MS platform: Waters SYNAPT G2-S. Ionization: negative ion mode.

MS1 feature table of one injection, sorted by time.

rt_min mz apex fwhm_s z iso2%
4.44 395.172 3.2e2 8 - -
4.44 401.144 2.4e2 8 - -
4.46 230.139 2.2e3 4 - -
4.46 185.118 1.5e3 8 - -
4.46 283.118 1.0e3 7 - -
4.46 285.170 9.4e2 4 - -
4.46 425.144 9.0e2 5 - -
4.46 433.206 6.3e2 6 - -
4.46 194.045 5.6e2 6 - -
4.46 415.196 4.1e2 11 - -
4.46 106.065 3.0e2 6 - -
4.46 180.102 2.8e2 4 - -
4.46 285.134 2.4e2 28 - -
4.48 347.122 9.2e2 4 - -
4.48 241.144 8.9e2 5 - -
4.48 299.187 5.7e2 5 - -
4.48 337.125 4.6e2 5 - -
4.48 297.169 4.3e2 3 - -
4.48 418.209 4.1e2 6 - -
4.48 288.127 2.9e2 3 - -
4.48 317.197 2.9e2 16 - -
4.48 463.125 2.7e2 4 - -
4.50 273.170 3.2e3 5 - -
4.50 380.174 1.2e3 12 1 -
4.50 237.124 1.1e3 4 - -
4.50 218.997 1.1e3 29 - -
4.50 155.108 6.8e2 11 - -
4.50 301.148 6.3e2 4 - -
4.50 265.105 5.4e2 12 - -
4.50 522.201 5.3e2 13 1 -
4.50 352.106 4.3e2 5 - -
4.50 404.131 3.1e2 6 - -
4.51 243.123 2.3e3 5 1 -
4.51 447.129 1.9e3 5 1 -
4.51 398.112 1.4e3 5 - -
4.51 155.107 9.9e2 9 - -
4.51 201.112 7.1e2 5 - -
4.51 548.295 6.8e2 4 - -
4.51 352.118 4.1e2 4 - -
4.51 379.010 2.9e2 11 - -
4.51 177.001 2.6e2 5 - -
4.53 198.113 2.7e3 5 1 -
4.53 850.444 2.5e3 4 - -
4.53 387.166 2.4e3 5 1 -
4.53 575.274 2.3e3 4 1 -
4.53 135.008 1.4e3 86 - -
4.53 368.080 1.2e3 5 - -
4.53 590.230 8.2e2 4 - -
4.53 234.973 8.1e2 16 - -
4.53 627.289 6.7e2 4 - -
4.53 206.154 6.3e2 5 - -
4.53 326.113 6.0e2 5 - -
4.53 413.078 4.8e2 6 - -
4.53 526.038 4.7e2 7 - -
4.53 656.327 4.3e2 6 - -
4.53 678.305 4.2e2 4 - -
4.53 378.155 4.2e2 6 - -
4.53 224.166 4.2e2 4 - -
4.53 299.149 3.0e2 9 - -
4.53 259.028 2.9e2 21 - -
4.53 428.169 2.8e2 6 - -
4.53 403.198 2.7e2 8 - -
4.53 353.128 2.4e2 5 - -
4.55 551.270 1.8e3 5 1 -
4.55 403.160 1.5e3 5 - -
4.55 212.002 1.2e3 40 - -
4.55 433.113 1.0e3 6 1 -
4.55 373.186 6.3e2 9 1 -
4.55 489.259 5.9e2 4 - -
4.55 212.092 5.5e2 4 - -
4.55 327.140 4.6e2 5 - -
4.55 153.091 4.5e2 4 - -
4.55 637.143 4.4e2 22 - -
4.55 556.113 4.4e2 10 - -
4.55 374.167 3.8e2 7 - -
4.55 509.224 3.2e2 8 - -
4.55 357.119 2.7e2 8 - -
4.55 238.107 2.7e2 4 - -
4.55 155.018 2.7e2 13 - -
4.56 473.073 3.4e3 6 1 -
4.56 455.275 1.6e3 5 - -
4.56 431.192 1.6e3 6 1 -
4.56 171.101 1.5e3 5 - -
4.56 329.067 1.2e3 6 - -
4.56 493.231 1.1e3 5 - -
4.56 319.139 1.0e3 6 - -
4.56 297.040 1.0e3 6 - -
4.56 267.123 1.0e3 6 - -
4.56 231.123 8.2e2 11 - -
4.56 363.166 6.8e2 7 - -
4.56 346.133 5.9e2 12 - -
4.58 435.223 3.2e3 5 - -
4.58 142.123 2.8e3 5 - -
4.58 505.098 2.3e3 5 1 -
4.58 457.187 1.5e3 5 - -
4.58 286.038 6.8e2 5 - -
4.61 254.100 2.6e3 6 1 -
4.61 316.071 1.6e3 6 - -
4.61 295.129 6.5e2 9 - -
4.61 289.165 5.2e2 6 - -
4.61 242.139 4.7e2 8 - -
4.61 292.127 4.3e2 6 - -
4.61 297.170 3.5e2 11 - -
4.61 183.102 3.1e2 14 - -
4.61 413.177 2.8e2 12 - -
4.63 254.140 2.6e3 6 - -
4.63 285.171 1.0e3 8 - -
4.63 139.113 2.8e2 6 - -
4.63 385.114 2.7e2 11 - -
4.63 427.160 2.6e2 12 - -
4.63 359.170 2.5e2 4 - -
4.64 285.170 1.4e3 9 - -
4.64 433.207 1.0e3 10 1 -
4.64 515.236 6.0e2 11 - -
4.64 179.072 4.9e2 5 - -
4.64 286.167 4.5e2 9 - -
4.64 351.014 3.9e2 8 - -
4.64 461.205 3.9e2 5 - -
4.64 185.117 3.6e2 5 - -
4.64 397.151 3.5e2 8 - -
4.64 405.211 3.5e2 6 - -
4.64 359.134 3.1e2 14 - -
4.64 269.101 2.6e2 4 - -
4.64 233.083 2.5e2 4 - -
4.66 419.098 2.5e3 5 1 -
4.66 219.139 2.5e3 5 1 -
4.66 335.147 6.0e2 4 - -
4.66 387.000 5.1e2 36 - -
4.66 695.177 4.1e2 48 - -
4.66 121.066 3.9e2 5 - -
4.66 349.187 3.0e2 10 - -
4.66 391.199 2.4e2 4 - -
4.68 563.178 2.3e3 6 1 7
4.68 331.116 1.4e3 5 1 -
4.68 365.018 1.3e3 39 - -
4.68 247.058 1.1e3 5 - -
4.68 245.139 4.2e2 7 - -
4.68 146.961 2.6e2 20 - -
4.70 514.234 2.5e3 8 - -
4.70 243.103 2.1e3 5 - -
4.70 282.134 1.6e3 6 1 -
4.70 329.101 1.3e3 4 - -
4.70 217.123 8.1e2 5 - -
4.70 137.096 5.0e2 4 - -
4.70 391.071 3.7e2 4 - -
4.70 393.084 3.5e2 5 - -
4.70 345.156 3.0e2 34 - -
4.70 525.275 2.9e2 11 - -
4.70 139.039 2.8e2 26 - -
4.70 135.045 2.7e2 13 - -
4.70 215.107 2.4e2 4 - -
4.70 169.123 2.4e2 5 - -
4.71 387.202 3.5e3 4 1 -
4.71 199.097 1.7e3 6 - -
4.71 389.145 1.4e3 7 - -
4.71 238.110 8.4e2 8 - -
4.71 184.097 8.0e2 5 - -
4.71 228.079 6.0e2 4 - -
4.71 347.207 5.2e2 4 - -
4.71 259.097 3.2e2 4 - -
4.71 696.185 3.0e2 20 - -
4.71 558.138 2.6e2 34 - -
4.73 363.166 2.0e3 4 - -
4.73 383.171 1.5e3 5 1 -
4.73 525.271 4.5e2 10 - -
4.73 253.018 4.3e2 14 - -
4.73 238.107 4.2e2 11 - -
4.73 265.121 3.8e2 7 - -
4.73 213.113 3.6e2 9 - -
4.73 508.221 2.6e2 17 - -
4.75 198.113 2.0e3 6 - -
4.75 265.144 1.1e3 7 - -
4.75 279.135 7.6e2 6 - -
4.75 266.147 4.3e2 3 - -
4.75 431.227 3.4e2 6 - -
4.75 463.183 2.7e2 12 - -
4.76 475.089 1.2e3 8 1 -
4.76 405.177 6.8e2 6 - -
4.76 253.145 5.7e2 7 - -
4.76 375.165 4.6e2 15 - -
4.76 449.110 3.3e2 10 - -
4.76 366.022 2.9e2 38 - -
4.76 453.175 2.7e2 5 - -
4.76 255.160 2.5e2 11 - -
4.79 385.187 2.5e3 8 1 -
4.79 343.084 7.5e2 6 - -
4.79 361.187 6.9e2 10 1 -
4.79 447.130 5.2e2 6 - -
4.79 200.129 4.8e2 5 - -
4.79 269.140 3.9e2 10 - -
4.81 347.171 3.5e3 6 1 -
4.81 377.197 3.5e3 6 1 -
4.81 359.117 9.7e2 6 - -
4.81 337.124 4.9e2 7 - -
4.81 426.166 3.5e2 5 1 -
4.81 381.014 3.2e2 9 - -
4.81 497.071 3.0e2 10 - -
4.81 421.155 3.0e2 9 - -
4.81 333.134 2.6e2 7 - -
4.81 229.018 2.5e2 22 - -
4.83 186.113 3.6e3 5 1 -
4.83 321.155 1.1e3 9 - -
4.83 267.160 9.4e2 4 - -
4.83 254.102 5.8e2 4 - -
4.83 347.207 5.4e2 5 - -
4.83 473.146 5.2e2 4 - -
4.83 461.109 3.2e2 4 - -
4.84 284.150 6.8e2 4 - -
4.84 560.307 6.3e2 4 - -
4.84 427.195 5.7e2 10 - -
4.84 301.148 5.0e2 5 - -
4.84 660.247 4.9e2 4 - -
4.84 332.060 4.4e2 4 - -
4.84 419.192 3.1e2 4 - -
4.84 421.113 3.0e2 4 - -
4.86 433.208 3.1e3 5 1 -
4.86 457.142 2.5e3 6 1 -
4.86 395.169 1.4e3 5 1 -
4.86 638.267 1.4e3 4 - -
4.86 785.336 1.3e3 4 - -
4.86 439.162 1.3e3 4 - -
4.86 411.166 1.1e3 5 - -
4.86 409.164 8.9e2 5 - -
4.86 210.077 8.6e2 5 - -
4.86 179.056 8.0e2 5 - -
4.86 119.034 7.9e2 5 - -
4.86 509.162 7.7e2 5 - -
4.86 837.350 7.4e2 4 - -
4.86 101.024 5.7e2 6 - -
4.86 113.024 4.9e2 8 - -
4.86 285.171 4.7e2 6 - -
4.86 525.129 4.6e2 5 - -
4.86 391.196 4.6e2 5 - -
4.86 254.140 4.3e2 5 - -
4.86 161.044 4.0e2 4 - -
4.86 234.975 3.4e2 7 - -
4.86 257.175 2.9e2 4 - -
4.86 169.086 2.9e2 4 - -
4.86 116.928 2.8e2 57 - -
4.86 691.191 2.5e2 11 - -
4.88 323.161 2.1e3 5 - -
4.88 242.140 7.3e2 5 - -
4.88 203.002 6.5e2 26 - -
4.88 473.112 5.0e2 7 - -
4.88 345.143 3.9e2 5 - -
4.88 241.051 3.7e2 25 - -
4.88 215.002 3.2e2 22 - -
4.88 376.144 3.1e2 12 - -
4.88 472.165 2.9e2 11 - -
4.88 479.200 2.8e2 8 - -
4.90 270.049 1.5e3 29 - -
4.90 459.093 1.0e3 7 1 -
4.90 219.139 7.9e2 6 - -
4.90 503.144 4.8e2 5 - -
4.90 204.115 2.8e2 7 - -
4.91 515.087 2.2e3 17 1 -
4.91 370.983 4.8e2 7 - -
4.91 299.056 3.0e2 11 - -
4.91 224.092 2.9e2 4 - -
4.93 243.123 3.2e3 6 1 -
4.93 273.170 3.2e3 6 1 -
4.93 429.213 1.4e3 6 1 -
4.93 256.155 1.2e3 6 - -
4.93 308.112 4.9e2 7 - -
4.93 199.134 3.9e2 5 - -
4.93 369.154 2.9e2 7 - -
4.93 324.146 2.6e2 9 - -
4.93 397.151 2.6e2 7 - -
4.95 361.150 3.0e3 5 1 -
4.95 288.127 1.1e3 5 - -
4.95 444.189 8.2e2 5 - -
4.95 265.107 6.4e2 7 - -
4.95 204.067 5.6e2 7 - -
4.95 417.212 5.5e2 7 - -
4.95 183.103 4.6e2 11 - -
4.95 258.989 3.6e2 8 - -
4.95 271.053 3.2e2 15 - -
4.95 160.076 2.8e2 7 - -
4.95 135.081 2.5e2 6 - -
4.98 221.079 3.4e3 6 1 -
4.98 199.097 2.7e3 6 - -
4.98 391.105 1.2e3 7 - -
4.98 223.061 1.2e3 6 - -
4.98 221.119 1.0e3 7 1 -
4.98 186.115 5.5e2 5 - -
4.98 237.053 5.1e2 5 - -
4.98 203.069 4.3e2 5 - -
4.98 363.206 3.9e2 5 - -
4.98 202.087 2.7e2 5 - -
4.98 137.097 2.6e2 8 - -
4.99 385.187 4.3e3 6 1 -
4.99 268.155 3.0e3 5 1 -
4.99 215.108 2.7e3 6 1 -
4.99 246.076 6.7e2 6 - -
4.99 381.229 6.6e2 6 - -
4.99 759.253 4.6e2 7 - -
4.99 455.192 4.3e2 6 - -
4.99 225.055 4.3e2 21 - -
4.99 453.075 4.1e2 6 - -
4.99 445.244 3.2e2 5 - -
5.01 327.085 1.4e3 4 - -
5.01 389.056 4.8e2 7 - -
5.01 435.225 3.5e2 7 - -
5.01 352.003 3.2e2 16 - -
5.01 257.138 3.1e2 8 - -
5.01 432.225 3.0e2 6 - -
5.01 251.129 3.0e2 4 - -
5.03 409.148 1.6e3 5 1 -
5.03 227.107 1.5e3 4 - -
5.03 245.118 1.4e3 5 - -
5.03 331.118 6.7e2 5 - -
5.03 269.139 6.2e2 6 - -
5.03 393.160 5.8e2 11 - -
5.03 483.105 5.7e2 6 - -
5.03 332.119 5.1e2 6 - -
5.03 285.134 3.5e2 5 - -
5.03 505.088 3.0e2 8 - -
5.03 404.174 2.6e2 5 - -
5.03 425.143 2.5e2 7 - -
5.03 353.035 2.4e2 21 - -
5.04 284.151 2.6e3 5 1 -
5.04 351.008 9.9e2 12 - -
5.04 457.078 8.5e2 6 1 -
5.04 286.166 7.6e2 6 - -
5.04 219.064 5.1e2 3 - -
5.04 425.147 4.4e2 5 - -
5.04 347.185 3.1e2 5 - -
5.04 375.164 2.9e2 10 - -
5.04 471.117 2.8e2 6 - -
5.04 313.167 2.7e2 34 - -
5.04 153.092 2.5e2 6 - -
5.06 256.155 2.9e3 5 1 -
5.06 323.136 1.4e3 5 1 -
5.06 197.082 9.3e2 4 - -
5.06 262.111 5.4e2 21 - -
5.06 607.132 4.4e2 13 - -
5.06 276.087 3.7e2 4 - -
5.06 407.194 2.4e2 5 - -
5.06 432.957 2.4e2 12 - -
5.08 320.154 8.5e2 6 - -
5.08 130.966 7.2e2 29 - -
5.08 427.197 7.1e2 5 - -
5.08 373.096 6.7e2 5 - -
5.08 288.181 5.9e2 5 - -
5.08 387.112 5.7e2 6 - -
5.08 279.145 3.1e2 3 - -
5.08 270.134 3.0e2 6 - -
5.10 350.997 1.2e3 6 - -
5.10 273.171 8.8e2 9 - -
5.10 347.207 8.8e2 4 - -
5.10 370.985 4.5e2 11 - -
5.10 206.082 4.4e2 8 - -
5.10 425.181 4.3e2 10 - -
5.10 558.134 2.5e2 10 - -
5.11 379.143 2.5e3 9 1 4
5.11 201.113 6.9e2 8 - -
5.11 236.093 5.8e2 22 - -
5.11 461.074 5.7e2 12 1 -
5.11 381.155 4.9e2 6 - -
5.11 306.135 4.9e2 6 - -
5.11 553.190 3.7e2 5 - -
5.11 787.268 3.5e2 6 - -
5.13 265.144 1.6e3 10 - -
5.13 456.158 9.8e2 27 1 -
5.13 379.013 5.7e2 23 1 54
5.13 279.080 4.4e2 5 - -
5.13 521.128 2.4e2 5 - -
5.13 245.139 2.4e2 5 - -
5.16 174.956 1.4e3 34 - -
5.16 193.035 1.0e3 11 - -
5.16 240.124 9.0e2 6 - -
5.16 289.165 7.3e2 6 1 -
5.16 305.063 4.9e2 8 - -
5.16 449.112 3.2e2 7 - -
5.16 243.159 2.7e2 5 - -
5.18 451.159 2.4e3 7 1 5
5.18 448.218 1.2e3 5 - -
5.18 221.080 9.8e2 8 - -
5.18 361.187 8.6e2 7 - -
5.18 767.349 4.5e2 5 - -
5.18 315.104 4.2e2 11 - -
5.18 271.117 4.1e2 6 - -
5.18 295.155 3.9e2 9 - -
5.18 477.140 3.7e2 7 - -
5.18 357.156 3.6e2 8 - -
5.18 157.123 3.3e2 6 - -
5.18 295.128 2.5e2 10 - -
5.19 199.097 1.8e3 8 1 -
5.19 155.107 1.7e3 8 - -
5.19 513.130 4.6e2 8 - -
5.19 222.079 3.9e2 5 - -
5.19 519.148 3.6e2 9 - -
5.19 520.185 2.7e2 4 - -
5.21 483.178 3.1e3 6 - -
5.21 157.087 8.3e2 5 - -
5.21 440.168 4.9e2 4 - -
5.21 196.097 4.2e2 5 - -
5.21 371.172 3.5e2 8 - -
5.21 557.141 3.3e2 4 - -
5.21 299.057 2.7e2 8 - -
